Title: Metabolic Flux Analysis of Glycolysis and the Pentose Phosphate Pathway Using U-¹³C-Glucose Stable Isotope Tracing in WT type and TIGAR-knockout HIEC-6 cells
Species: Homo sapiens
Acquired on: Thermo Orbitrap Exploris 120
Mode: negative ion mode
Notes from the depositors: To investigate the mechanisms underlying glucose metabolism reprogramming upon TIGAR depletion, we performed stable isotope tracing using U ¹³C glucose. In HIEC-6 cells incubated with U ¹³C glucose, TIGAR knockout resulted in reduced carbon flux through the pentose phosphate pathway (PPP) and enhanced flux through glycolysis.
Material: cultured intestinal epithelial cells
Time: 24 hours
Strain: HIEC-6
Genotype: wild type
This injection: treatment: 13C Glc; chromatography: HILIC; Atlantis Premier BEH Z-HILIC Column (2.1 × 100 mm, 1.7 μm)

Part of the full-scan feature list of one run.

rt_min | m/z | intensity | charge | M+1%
1.64 | 168.9894 | 8.6e5 | - | -
1.64 | 136.8917 | 5.3e5 | - | -
1.64 | 144.8664 | 3.6e5 | - | -
1.65 | 134.8947 | 1.8e6 | - | -
1.66 | 158.0823 | 5.3e5 | 1 | 16
1.66 | 143.9914 | 2.5e5 | - | -
1.67 | 119.9470 | 3.2e5 | - | -
1.67 | 191.9838 | 2.2e5 | - | -
1.67 | 158.9391 | 1.3e6 | - | -
1.67 | 114.9493 | 2.2e5 | - | -
1.68 | 154.9474 | 2.1e5 | - | -
1.69 | 117.9287 | 6.3e5 | - | -
1.69 | 158.9391 | 1.3e6 | - | -
1.69 | 191.9838 | 2.4e5 | - | -
1.69 | 229.9299 | 2.4e5 | - | -
1.69 | 85.0295 | 3.9e5 | - | -
1.70 | 168.9893 | 7.4e5 | - | -
1.70 | 129.0194 | 3.0e5 | - | -
1.70 | 119.9470 | 2.6e5 | - | -
1.71 | 114.9341 | 2.9e5 | - | -
1.71 | 190.0543 | 2.0e5 | - | -
1.73 | 158.9391 | 1.3e6 | - | -
1.73 | 85.0043 | 2.9e5 | - | -
1.73 | 178.0510 | 6.7e5 | - | -
1.77 | 168.9893 | 6.6e5 | - | -
1.77 | 271.9404 | 2.4e5 | - | -
1.78 | 143.9914 | 2.7e5 | - | -
1.79 | 141.0169 | 1.7e6 | - | -
1.81 | 168.9894 | 6.4e5 | - | -
1.82 | 143.9914 | 2.9e5 | - | -
1.82 | 151.0262 | 2.0e6 | 1 | 6
1.82 | 250.9514 | 3.8e5 | 1 | 4
1.83 | 114.9345 | 2.2e5 | - | -
1.85 | 158.9391 | 1.4e6 | - | -
1.85 | 168.9894 | 6.0e5 | - | -
1.85 | 168.8362 | 2.1e5 | - | -
1.86 | 186.1135 | 7.1e5 | - | -
1.87 | 158.9391 | 1.3e6 | - | -
1.88 | 186.1136 | 7.1e5 | 1 | 10
1.88 | 158.9391 | 1.2e6 | - | -
1.88 | 143.9914 | 2.8e5 | - | -
1.89 | 119.9470 | 2.4e5 | - | -
1.90 | 116.9725 | 3.5e5 | - | -
1.90 | 85.0043 | 3.3e5 | - | -
1.90 | 208.0615 | 2.1e5 | 1 | 12
1.91 | 119.9470 | 2.5e5 | - | -
1.92 | 141.0169 | 1.8e6 | - | -
1.93 | 168.9893 | 5.6e5 | - | -
1.94 | 143.9914 | 3.0e5 | - | -
1.94 | 168.8362 | 2.9e5 | - | -
1.95 | 211.9292 | 2.2e5 | - | -
1.96 | 85.0043 | 2.7e5 | - | -
1.96 | 117.9287 | 4.2e5 | - | -
1.96 | 168.8362 | 3.2e5 | - | -
1.97 | 267.0735 | 8.4e5 | 1 | 12
1.97 | 272.0903 | 5.2e5 | - | -
1.98 | 116.9725 | 3.0e5 | - | -
1.98 | 201.0255 | 5.6e5 | - | -
1.98 | 170.8332 | 4.5e5 | - | -
1.99 | 191.9838 | 3.6e5 | - | -
1.99 | 136.8920 | 2.1e5 | - | -
2.00 | 158.9391 | 1.2e6 | - | -
2.00 | 85.0043 | 3.3e5 | - | -
2.00 | 218.9583 | 2.1e5 | - | -
2.01 | 116.9725 | 2.7e5 | - | -
2.03 | 141.0169 | 1.7e6 | - | -
2.03 | 117.9287 | 3.5e5 | - | -
2.04 | 85.0043 | 2.9e5 | - | -
2.05 | 191.9838 | 3.9e5 | - | -
2.06 | 217.0030 | 1.0e6 | - | -
2.06 | 158.9391 | 1.3e6 | - | -
2.06 | 255.0978 | 8.5e5 | - | -
2.06 | 170.8332 | 5.6e5 | - | -
2.06 | 144.8664 | 2.2e5 | - | -
2.07 | 182.0129 | 6.4e5 | 1 | 4
2.07 | 143.9914 | 2.5e5 | - | -
2.08 | 172.8302 | 3.0e5 | - | -
2.08 | 165.8373 | 2.8e5 | - | -
2.09 | 163.8403 | 3.0e5 | - | -
2.10 | 170.8332 | 6.1e5 | 1 | 7
2.10 | 168.8362 | 3.9e5 | - | -
2.10 | 304.9790 | 2.9e5 | 1 | 16
2.11 | 165.0750 | 1.2e6 | - | -
2.12 | 142.9249 | 7.9e5 | - | -
2.12 | 144.0666 | 7.4e5 | 1 | 12
2.12 | 168.9893 | 5.5e5 | - | -
2.12 | 141.9286 | 2.3e5 | - | -
2.13 | 141.0170 | 1.1e6 | - | -
2.13 | 148.0485 | 7.0e5 | - | -
2.13 | 84.0455 | 4.4e5 | - | -
2.13 | 527.0946 | 2.1e5 | - | -
2.13 | 100.9336 | 1.4e6 | - | -
2.13 | 190.0995 | 1.2e6 | - | -
2.13 | 115.9207 | 9.9e5 | - | -
2.14 | 158.0459 | 4.7e5 | - | -
2.14 | 341.0314 | 1.2e6 | - | -
2.14 | 130.0510 | 3.0e5 | - | -
2.14 | 135.8948 | 2.8e5 | - | -
2.15 | 329.0926 | 1.6e6 | 1 | 16
2.15 | 445.0915 | 1.2e6 | - | -
2.15 | 148.0485 | 1.1e6 | 1 | 5
2.15 | 321.0387 | 7.0e5 | - | -
2.15 | 117.9287 | 6.4e5 | - | -
2.15 | 367.1065 | 6.1e5 | 1 | 18
2.15 | 633.1503 | 5.7e5 | - | -
2.15 | 385.0703 | 5.1e5 | - | -
2.15 | 447.0931 | 3.7e5 | - | -
2.15 | 299.0209 | 3.6e5 | - | -
2.15 | 201.9965 | 3.5e5 | - | -
2.15 | 247.0781 | 3.3e5 | - | -
2.15 | 195.9058 | 3.2e5 | - | -
2.15 | 293.9460 | 2.4e5 | - | -
2.15 | 220.1101 | 2.3e5 | - | -
2.15 | 387.0658 | 2.2e5 | - | -
2.15 | 249.0493 | 1.8e6 | 1 | 11
2.15 | 294.9397 | 1.7e6 | 1 | 9
2.15 | 115.9207 | 1.6e6 | - | -
2.15 | 72.0091 | 1.3e6 | - | -
2.15 | 550.1494 | 1.2e6 | - | -
2.15 | 202.0788 | 9.9e5 | 1 | 14
2.15 | 340.0336 | 8.3e5 | 1 | 15
2.15 | 222.0303 | 7.3e5 | 1 | 12
2.15 | 433.1356 | 6.8e5 | 1 | 21
2.15 | 297.9386 | 5.0e5 | - | -
2.15 | 738.2087 | 5.0e5 | 1 | 43
2.15 | 447.0862 | 3.7e5 | 1 | 29
2.15 | 85.0043 | 3.4e5 | - | -
2.15 | 298.1296 | 2.9e5 | - | -
2.15 | 165.0690 | 2.7e5 | - | -
2.15 | 515.1388 | 2.6e5 | 1 | 25
2.15 | 820.2122 | 2.6e5 | 1 | 54
2.15 | 201.0710 | 2.5e5 | - | -
2.15 | 316.8901 | 2.1e5 | 1 | 21
2.15 | 100.9336 | 2.1e6 | - | -
2.15 | 194.9058 | 1.8e6 | - | -
2.15 | 449.0636 | 6.1e5 | 1 | 26
2.15 | 632.1523 | 5.3e5 | - | -
2.15 | 538.1936 | 5.1e5 | 1 | 28
2.15 | 114.9493 | 3.2e5 | - | -
2.15 | 737.2104 | 2.9e5 | - | -
2.15 | 620.1966 | 2.5e5 | - | -
2.15 | 101.9338 | 2.4e5 | - | -
2.15 | 281.0103 | 2.1e5 | - | -
2.16 | 446.0890 | 2.1e6 | - | -
2.16 | 280.0125 | 1.0e6 | 1 | 14
2.16 | 319.9616 | 7.4e5 | 1 | 13
2.16 | 136.8917 | 7.3e5 | - | -
2.16 | 203.0866 | 5.6e5 | - | -
2.16 | 299.9355 | 5.1e5 | 1 | 14
2.16 | 238.9128 | 5.7e5 | - | -
2.16 | 421.0471 | 2.7e5 | - | -
2.16 | 427.1187 | 2.7e5 | 1 | 25
2.16 | 634.1500 | 2.4e5 | 1 | 35
2.16 | 715.1538 | 2.2e5 | - | -
2.17 | 158.9391 | 2.0e6 | - | -
2.17 | 159.9392 | 9.9e5 | - | -
2.17 | 103.0401 | 4.8e5 | - | -
2.17 | 322.0609 | 3.3e5 | 1 | 19
2.17 | 115.0401 | 5.1e5 | 1 | 8
2.17 | 134.0472 | 2.1e5 | - | -
2.18 | 142.9249 | 7.5e5 | - | -
2.18 | 73.0295 | 2.4e5 | - | -
2.18 | 161.9356 | 3.9e5 | - | -
2.18 | 528.0920 | 3.5e5 | 1 | 20
2.20 | 316.9871 | 2.2e5 | 1 | 15
2.20 | 158.9391 | 1.8e6 | - | -
2.20 | 208.0649 | 9.3e5 | - | -
2.22 | 141.0169 | 1.5e6 | - | -
2.24 | 190.0995 | 3.4e5 | - | -
2.24 | 317.1483 | 1.0e6 | 1 | 14
2.24 | 411.1071 | 2.3e5 | - | -
2.24 | 412.1048 | 6.0e5 | 1 | 17
2.24 | 117.9287 | 5.3e5 | - | -
2.25 | 253.1445 | 3.5e5 | 1 | 15
2.25 | 482.1806 | 2.0e5 | - | -
2.25 | 115.9207 | 6.9e5 | - | -
2.25 | 364.2817 | 4.7e5 | 1 | 20
2.25 | 483.1782 | 4.5e5 | 1 | 22
2.25 | 85.0043 | 3.6e5 | - | -
2.25 | 209.0682 | 3.4e5 | - | -
2.26 | 388.0604 | 8.1e5 | 1 | 11
2.26 | 209.1547 | 7.7e5 | - | -
2.26 | 267.0908 | 6.4e5 | 1 | 17
2.26 | 153.0306 | 4.9e5 | - | -
2.26 | 288.0765 | 4.6e5 | 1 | 18
2.26 | 447.1700 | 2.8e5 | - | -
2.26 | 504.2634 | 2.3e5 | 1 | 26
2.26 | 156.0837 | 2.1e5 | - | -
2.26 | 532.1944 | 2.1e5 | - | -
2.27 | 243.0622 | 1.9e6 | 1 | 9
2.27 | 117.9287 | 7.9e5 | - | -
2.27 | 293.1754 | 3.8e5 | 1 | 25
2.27 | 293.0425 | 3.8e5 | - | -
2.27 | 247.0260 | 3.3e5 | - | -
2.27 | 343.1723 | 3.0e5 | 1 | 24
2.27 | 684.2736 | 2.6e5 | 1 | 45
2.27 | 132.0940 | 2.4e5 | - | -
2.27 | 602.2708 | 2.3e5 | - | -
2.27 | 118.9270 | 2.3e5 | - | -
2.27 | 683.2763 | 2.2e5 | - | -
